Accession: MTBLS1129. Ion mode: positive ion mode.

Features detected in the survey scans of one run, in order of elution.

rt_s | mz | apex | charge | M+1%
348 | 601.280 | 1.4e4 | 1 | 23
348 | 317.111 | 8.0e3 | - | -
348 | 524.286 | 6.4e3 | 2 | 58
348 | 268.636 | 4.7e3 | - | -
348 | 600.258 | 4.5e3 | - | -
348 | 593.243 | 4.3e3 | 1 | 31
348 | 663.244 | 4.1e3 | 1 | 31
348 | 300.625 | 1.2e4 | 2 | 40
348 | 562.299 | 1.1e4 | 1 | 33
348 | 317.612 | 5.4e3 | - | -
348 | 505.310 | 4.8e3 | 2 | 67
349 | 374.317 | 4.4e3 | - | -
350 | 255.193 | 2.0e4 | - | -
350 | 482.325 | 1.5e4 | 1 | 24
350 | 304.300 | 9.1e3 | 1 | 23
350 | 322.295 | 4.7e3 | 1 | 21
351 | 277.236 | 9.3e3 | 1 | 15
351 | 258.278 | 6.7e3 | 1 | 18
351 | 659.250 | 1.2e4 | 1 | 26
351 | 643.282 | 6.4e3 | 1 | 35
352 | 343.244 | 1.7e4 | 1 | 16
352 | 511.159 | 1.4e4 | 1 | 24
352 | 321.261 | 9.7e3 | - | -
352 | 527.131 | 7.9e3 | 1 | 29
352 | 272.933 | 9.0e3 | - | -
352 | 256.299 | 5.1e3 | 1 | 20
352 | 790.556 | 3.9e3 | - | -
353 | 450.290 | 3.9e3 | 1 | 36
353 | 478.291 | 2.2e4 | 1 | 22
354 | 302.305 | 7.2e3 | 1 | 21
354 | 303.646 | 3.8e3 | 2 | 32
354 | 279.647 | 3.8e4 | 2 | 29
354 | 415.353 | 1.9e4 | 1 | 24
354 | 502.292 | 1.9e4 | 1 | 25
354 | 568.338 | 1.2e4 | 1 | 30
355 | 542.321 | 2.3e4 | 1 | 28
355 | 321.622 | 6.2e3 | 2 | 38
355 | 520.575 | 4.7e3 | - | -
355 | 240.099 | 4.6e3 | - | -
355 | 621.283 | 4.1e3 | 1 | 31
355 | 566.322 | 5.2e3 | 1 | 29
355 | 291.646 | 1.1e4 | 2 | 34
356 | 527.262 | 4.6e3 | 1 | 24
356 | 440.276 | 6.4e3 | 1 | 24
357 | 81.521 | 2.1e4 | - | -
357 | 442.352 | 1.2e4 | 1 | 25
357 | 260.641 | 2.7e4 | 2 | 27
357 | 566.276 | 1.0e4 | 1 | 28
357 | 561.281 | 6.0e3 | 1 | 39
358 | 635.250 | 1.6e4 | 1 | 25
358 | 570.285 | 7.8e3 | 1 | 36
358 | 482.551 | 5.9e3 | - | -
358 | 503.186 | 5.9e3 | 1 | 28
358 | 318.129 | 5.3e3 | - | -
358 | 269.643 | 5.1e3 | 2 | 30
358 | 302.616 | 4.9e3 | 2 | 35
358 | 579.292 | 2.0e4 | 1 | 24
358 | 619.281 | 1.2e4 | 1 | 29
358 | 548.274 | 4.1e3 | 1 | 29
358 | 521.201 | 3.8e3 | - | -
358 | 504.307 | 3.3e4 | 1 | 21
359 | 349.102 | 9.2e3 | 2 | 33
359 | 303.648 | 2.9e4 | 2 | 31
359 | 330.127 | 2.5e4 | 2 | 32
359 | 585.283 | 5.3e3 | 1 | 27
359 | 603.537 | 4.7e3 | - | -
359 | 361.273 | 2.3e4 | 1 | 23
359 | 546.282 | 6.0e3 | 1 | 27
359 | 302.214 | 5.9e3 | - | -
359 | 743.203 | 4.0e3 | 1 | 48
359 | 258.130 | 4.0e3 | - | -
360 | 473.197 | 2.2e4 | 1 | 22
360 | 337.273 | 2.1e4 | 1 | 19
360 | 479.187 | 1.8e4 | - | -
360 | 258.623 | 1.6e4 | - | -
360 | 540.239 | 7.2e3 | - | -
360 | 500.273 | 2.1e4 | 1 | 22
360 | 516.240 | 1.5e4 | 1 | 24
360 | 460.281 | 1.0e4 | 1 | 23
360 | 497.198 | 9.7e3 | 1 | 24
360 | 524.274 | 9.4e3 | - | -
360 | 478.514 | 6.8e3 | - | -
360 | 455.187 | 6.5e3 | 1 | 23
360 | 508.341 | 8.3e3 | 1 | 22
360 | 270.625 | 7.5e3 | - | -
361 | 298.045 | 3.3e4 | - | -
361 | 318.878 | 1.0e4 | - | -
361 | 273.955 | 7.1e3 | - | -
361 | 100.112 | 4.6e3 | - | -
361 | 589.794 | 9.2e3 | 1 | 23
361 | 518.291 | 8.0e3 | - | -
361 | 645.282 | 6.5e3 | - | -
361 | 563.311 | 4.8e3 | 2 | 57
361 | 539.315 | 3.8e4 | 2 | 53
361 | 558.293 | 3.4e4 | 1 | 22
361 | 321.624 | 3.2e4 | 2 | 34
361 | 542.558 | 2.9e4 | - | -
361 | 271.660 | 2.9e4 | 2 | 41
361 | 483.247 | 2.9e4 | - | -
361 | 520.873 | 2.7e4 | 1 | 53
361 | 627.297 | 2.2e4 | - | -
361 | 457.401 | 1.9e4 | 1 | 25
361 | 459.355 | 1.8e4 | - | -
361 | 628.294 | 1.7e4 | 1 | 26
361 | 279.818 | 1.7e4 | - | -
361 | 551.313 | 1.5e4 | 2 | 60
361 | 544.576 | 1.3e4 | - | -
361 | 526.344 | 1.3e4 | - | -
361 | 521.985 | 9.1e3 | - | -
361 | 582.298 | 7.5e3 | - | -
361 | 333.622 | 6.5e3 | - | -
361 | 550.303 | 6.5e3 | 2 | 49
361 | 622.290 | 6.4e3 | - | -
361 | 531.325 | 4.8e3 | 2 | 90
361 | 507.245 | 4.7e3 | - | -
361 | 581.800 | 4.5e3 | 1 | 36
361 | 642.249 | 4.1e3 | - | -
361 | 610.311 | 3.9e3 | 1 | 48
362 | 313.634 | 1.2e4 | 2 | 40
362 | 588.313 | 1.0e4 | 1 | 38
362 | 551.814 | 7.6e3 | - | -
362 | 281.645 | 5.5e3 | - | -
362 | 319.194 | 5.4e3 | 1 | 22
362 | 283.657 | 5.0e3 | 2 | 49
362 | 626.273 | 4.7e3 | - | -
362 | 314.304 | 4.6e3 | 3 | 62
362 | 327.076 | 4.3e3 | - | -
362 | 689.257 | 3.8e3 | 1 | 34
363 | 436.282 | 2.1e4 | 1 | 20
364 | 472.340 | 1.5e4 | 1 | 29
364 | 605.550 | 6.8e3 | - | -
365 | 282.907 | 4.3e3 | - | -
365 | 272.933 | 8.3e3 | - | -
365 | 82.014 | 4.0e3 | - | -
366 | 231.907 | 4.7e3 | - | -
366 | 466.293 | 2.3e4 | 1 | 21
367 | 330.335 | 1.2e4 | 1 | 21
367 | 386.327 | 7.3e3 | 1 | 29
367 | 235.169 | 1.8e4 | 1 | 16
367 | 280.146 | 7.8e3 | - | -
367 | 363.288 | 7.2e3 | - | -
367 | 199.188 | 5.6e3 | - | -
368 | 273.646 | 2.4e4 | 2 | 27
368 | 592.292 | 6.7e3 | 1 | 33
368 | 528.308 | 1.1e4 | 1 | 25
369 | 530.321 | 1.7e4 | 1 | 25
369 | 476.276 | 6.7e3 | 1 | 27
369 | 492.238 | 5.4e3 | 1 | 22
369 | 313.272 | 3.3e4 | 1 | 20
369 | 246.623 | 7.6e3 | - | -
369 | 301.076 | 4.2e3 | - | -
369 | 546.355 | 1.0e4 | 1 | 27
370 | 570.355 | 2.8e4 | 1 | 28
370 | 304.654 | 6.9e3 | - | -
370 | 319.224 | 4.1e3 | - | -
370 | 592.334 | 4.6e3 | - | -
370 | 462.298 | 3.3e4 | 1 | 22
370 | 564.317 | 7.3e3 | - | -
370 | 502.345 | 4.6e3 | - | -
370 | 184.072 | 2.3e4 | - | -
370 | 496.741 | 1.5e4 | - | -
370 | 534.295 | 1.4e4 | 1 | 24
370 | 276.650 | 1.2e4 | 2 | 26
370 | 240.099 | 1.1e4 | - | -
370 | 478.326 | 1.1e4 | - | -
370 | 268.660 | 8.5e3 | - | -
370 | 459.249 | 7.7e3 | - | -
370 | 335.188 | 4.6e3 | - | -
371 | 309.624 | 2.1e4 | 2 | 31
371 | 597.282 | 1.7e4 | 1 | 30
371 | 340.321 | 1.4e4 | 1 | 22
371 | 515.314 | 1.4e4 | 2 | 58
371 | 336.219 | 8.1e3 | - | -
371 | 301.634 | 7.8e3 | 2 | 44
371 | 518.554 | 5.4e3 | - | -
371 | 504.344 | 3.8e3 | 1 | 23
371 | 318.625 | 3.9e3 | - | -
372 | 480.310 | 1.8e4 | - | -
373 | 140.999 | 9.5e3 | - | -
373 | 91.504 | 4.6e3 | - | -
373 | 473.327 | 4.2e3 | 2 | 45
373 | 474.360 | 7.3e3 | 1 | 31
373 | 451.314 | 5.3e3 | 2 | 50
373 | 184.984 | 4.4e3 | - | -
374 | 124.086 | 2.8e4 | - | -
374 | 884.591 | 9.4e3 | 1 | 45
374 | 474.355 | 7.2e3 | 1 | 31
374 | 231.907 | 4.8e3 | - | -
374 | 412.341 | 4.8e3 | - | -
374 | 845.522 | 3.8e3 | 1 | 46
374 | 840.568 | 3.0e4 | 1 | 37
374 | 303.231 | 2.9e4 | 1 | 20
374 | 225.911 | 4.2e3 | - | -
374 | 99.512 | 4.2e3 | - | -
374 | 282.903 | 4.2e3 | - | -
375 | 359.189 | 5.9e3 | 1 | 27
375 | 285.221 | 5.3e3 | - | -
375 | 332.332 | 4.7e3 | - | -
375 | 504.308 | 2.2e4 | 1 | 22
375 | 801.495 | 9.8e3 | 1 | 43
375 | 332.328 | 4.7e3 | 1 | 29
375 | 327.231 | 5.8e3 | 1 | 20
375 | 363.288 | 7.2e3 | 1 | 27
375 | 548.297 | 6.9e3 | 1 | 27
375 | 478.546 | 5.7e3 | - | -
375 | 630.306 | 5.0e3 | - | -
376 | 292.654 | 2.1e4 | 2 | 32
376 | 239.665 | 9.1e3 | 2 | 34
376 | 661.264 | 8.8e3 | 1 | 26
376 | 645.299 | 7.2e3 | 1 | 34
376 | 757.470 | 2.3e4 | 1 | 36
376 | 605.310 | 1.5e4 | 1 | 28
376 | 336.310 | 1.2e4 | 1 | 19
376 | 331.136 | 4.2e3 | - | -
376 | 291.252 | 3.0e4 | 1 | 16
376 | 357.260 | 2.2e4 | 1 | 17
376 | 255.628 | 1.7e4 | 2 | 24
376 | 538.247 | 1.5e4 | 1 | 34
376 | 151.096 | 7.5e3 | 1 | 16
376 | 316.230 | 7.0e3 | - | -
376 | 288.600 | 6.4e3 | - | -
376 | 329.209 | 6.3e3 | 1 | 23
376 | 510.214 | 6.1e3 | - | -
376 | 555.236 | 6.0e3 | - | -
376 | 560.225 | 5.6e3 | - | -
376 | 398.327 | 4.7e3 | - | -
376 | 365.135 | 4.7e3 | - | -
376 | 611.249 | 4.1e3 | - | -
376 | 530.322 | 4.1e3 | - | -
376 | 247.633 | 3.9e3 | - | -
376 | 561.148 | 3.8e3 | - | -
377 | 454.679 | 2.2e4 | - | -
377 | 473.267 | 2.0e4 | 2 | 46
377 | 335.280 | 1.5e4 | - | -
377 | 490.223 | 1.2e4 | 1 | 23
377 | 282.277 | 1.1e4 | - | -
377 | 433.233 | 9.0e3 | - | -
377 | 472.214 | 7.2e3 | - | -
377 | 691.462 | 6.9e3 | - | -
377 | 708.760 | 6.8e3 | - | -
377 | 375.204 | 4.0e3 | - | -
377 | 492.744 | 3.9e3 | - | -
377 | 603.297 | 2.3e4 | - | -
377 | 945.521 | 1.1e4 | 1 | 42
377 | 390.337 | 1.2e4 | 1 | 29
377 | 664.726 | 8.7e3 | - | -
377 | 505.277 | 8.7e3 | 2 | 41
377 | 259.147 | 7.6e3 | - | -
377 | 540.318 | 5.5e3 | 2 | 45
377 | 739.906 | 4.9e3 | 2 | 84
377 | 519.559 | 4.7e3 | - | -
378 | 513.262 | 2.0e4 | 2 | 41
378 | 486.302 | 1.9e4 | 2 | 63
378 | 993.126 | 8.9e3 | 1 | 39
378 | 472.767 | 7.5e3 | - | -
378 | 729.419 | 5.6e3 | - | -
378 | 474.751 | 4.5e3 | 1 | 37
378 | 578.802 | 4.2e3 | 2 | 54
378 | 486.297 | 1.8e4 | 2 | 66
378 | 482.736 | 1.1e4 | 2 | 48
378 | 647.437 | 9.8e3 | 1 | 40
378 | 752.942 | 8.9e3 | 1 | 41
378 | 685.394 | 8.8e3 | 1 | 40
378 | 971.593 | 8.4e3 | 1 | 62
378 | 463.761 | 5.5e3 | 2 | 47
378 | 792.435 | 5.4e3 | - | -
378 | 760.929 | 5.1e3 | 1 | 54
378 | 374.689 | 4.3e3 | - | -
378 | 336.220 | 5.6e3 | - | -
378 | 990.122 | 4.3e3 | - | -
378 | 290.176 | 4.0e3 | - | -
379 | 500.858 | 2.0e4 | - | -
379 | 517.311 | 1.4e4 | 2 | 33
379 | 796.976 | 8.6e3 | - | -
379 | 521.638 | 8.2e3 | 3 | 62
379 | 806.474 | 4.2e3 | - | -
379 | 991.989 | 4.0e4 | 1 | 20
379 | 280.170 | 3.6e4 | - | -
379 | 356.528 | 3.3e4 | 3 | 57
379 | 267.943 | 2.7e4 | - | -
379 | 500.679 | 2.1e4 | - | -
379 | 502.106 | 2.1e4 | - | -
379 | 500.850 | 2.0e4 | - | -
379 | 525.300 | 1.8e4 | 2 | 37
379 | 997.679 | 1.7e4 | 1 | 40
379 | 499.531 | 1.6e4 | - | -
379 | 450.357 | 1.5e4 | 1 | 26
379 | 522.796 | 1.3e4 | 1 | 25
379 | 258.643 | 1.2e4 | - | -
379 | 508.825 | 1.2e4 | - | -
379 | 565.784 | 1.2e4 | - | -
379 | 297.147 | 1.1e4 | 2 | 32
379 | 771.966 | 1.0e4 | 2 | 82
379 | 595.262 | 9.5e3 | 1 | 27
379 | 641.368 | 9.4e3 | - | -
379 | 557.290 | 9.3e3 | - | -
379 | 485.775 | 7.8e3 | - | -
379 | 763.263 | 7.8e3 | 2 | 82
379 | 926.513 | 6.4e3 | 1 | 48
379 | 773.968 | 6.3e3 | 2 | 70
379 | 516.050 | 6.0e3 | - | -
379 | 500.984 | 5.5e3 | - | -
379 | 298.144 | 5.2e3 | 2 | 40
379 | 992.243 | 4.8e3 | - | -
379 | 148.531 | 4.4e3 | - | -
379 | 289.177 | 2.1e4 | 2 | 42
379 | 259.658 | 1.7e4 | 2 | 41
379 | 269.643 | 1.7e4 | 2 | 29
379 | 534.790 | 1.2e4 | 1 | 34
379 | 258.640 | 1.2e4 | - | -
379 | 503.350 | 1.1e4 | - | -
379 | 342.336 | 1.1e4 | 1 | 24
379 | 351.201 | 9.7e3 | 3 | 65
379 | 641.363 | 9.3e3 | 1 | 39
379 | 620.690 | 8.9e3 | - | -
379 | 796.968 | 7.5e3 | - | -
379 | 564.772 | 6.7e3 | - | -
379 | 159.946 | 4.6e3 | - | -
379 | 140.542 | 4.1e3 | - | -
379 | 296.056 | 4.0e3 | - | -
380 | 765.981 | 3.6e4 | 2 | 85
380 | 564.315 | 3.1e4 | 1 | 27
380 | 557.798 | 1.5e4 | 2 | 46
380 | 177.957 | 1.5e4 | - | -
380 | 603.410 | 1.1e4 | - | -
380 | 374.189 | 9.6e3 | - | -
380 | 543.273 | 7.6e3 | 2 | 57
380 | 268.318 | 5.9e3 | - | -
380 | 291.617 | 5.6e3 | 2 | 25
380 | 326.109 | 4.4e3 | - | -
380 | 604.424 | 4.2e3 | - | -
380 | 314.029 | 4.0e3 | - | -
380 | 797.477 | 1.5e4 | 2 | 74
380 | 805.466 | 1.1e4 | 2 | 83
380 | 277.665 | 9.1e3 | - | -
380 | 788.984 | 8.9e3 | 2 | 100
380 | 518.732 | 2.7e4 | - | -
380 | 277.154 | 2.3e4 | - | -
380 | 366.336 | 2.2e4 | 1 | 22
380 | 775.985 | 2.0e4 | 2 | 85
380 | 318.611 | 8.8e3 | - | -
380 | 240.099 | 8.1e3 | - | -
380 | 768.000 | 5.1e3 | 2 | 70
381 | 301.634 | 1.9e4 | 2 | 41
381 | 559.383 | 1.8e4 | - | -
381 | 602.273 | 9.1e3 | - | -
381 | 318.118 | 7.5e3 | - | -
381 | 778.991 | 5.4e3 | 2 | 104
381 | 299.170 | 4.3e3 | - | -
381 | 502.347 | 1.9e4 | - | -
381 | 576.655 | 1.6e4 | - | -
381 | 586.305 | 7.3e3 | - | -
381 | 665.258 | 5.1e3 | 1 | 40
381 | 664.244 | 4.9e3 | - | -
381 | 539.311 | 4.2e3 | 2 | 59
381 | 522.589 | 2.6e4 | - | -
381 | 603.298 | 2.3e4 | 1 | 21
381 | 618.248 | 5.3e3 | - | -
381 | 619.264 | 4.6e3 | 1 | 39
381 | 272.666 | 7.8e3 | 2 | 44
381 | 570.353 | 5.4e3 | 1 | 26
381 | 485.261 | 4.0e3 | - | -
382 | 532.618 | 2.2e4 | - | -
382 | 606.307 | 1.9e4 | - | -
382 | 399.249 | 1.4e4 | - | -
382 | 560.409 | 8.1e3 | 1 | 32
382 | 488.583 | 1.5e4 | - | -
382 | 553.312 | 1.1e4 | 1 | 24
382 | 365.136 | 7.3e3 | 1 | 28
382 | 337.272 | 5.8e3 | - | -
382 | 472.359 | 1.8e4 | - | -
382 | 516.384 | 1.2e4 | 1 | 31
382 | 509.287 | 1.1e4 | 1 | 27
382 | 315.180 | 5.5e3 | - | -
383 | 421.233 | 3.4e4 | - | -
383 | 271.154 | 1.1e4 | - | -
383 | 383.278 | 3.0e4 | - | -
383 | 428.332 | 1.5e4 | 1 | 21
383 | 465.260 | 7.9e3 | 1 | 23
383 | 435.309 | 5.9e3 | 2 | 52
383 | 61.007 | 5.9e3 | - | -
383 | 139.017 | 4.5e3 | - | -
383 | 473.369 | 4.3e3 | - | -
383 | 184.984 | 4.2e3 | - | -
383 | 214.917 | 3.5e4 | - | -
383 | 332.332 | 2.9e4 | 1 | 24
383 | 97.990 | 2.8e4 | - | -
383 | 143.995 | 1.7e4 | - | -
383 | 167.012 | 1.1e4 | - | -
383 | 110.008 | 9.0e3 | - | -
383 | 239.966 | 7.6e3 | - | -
383 | 405.464 | 7.4e3 | - | -
383 | 356.279 | 6.5e3 | - | -
383 | 232.927 | 5.4e3 | - | -
383 | 151.035 | 4.2e3 | - | -
383 | 377.207 | 4.1e3 | - | -
384 | 400.546 | 3.8e4 | 1 | 8
384 | 317.209 | 1.4e4 | 1 | 18
384 | 112.977 | 7.6e3 | - | -
384 | 272.933 | 6.0e3 | - | -
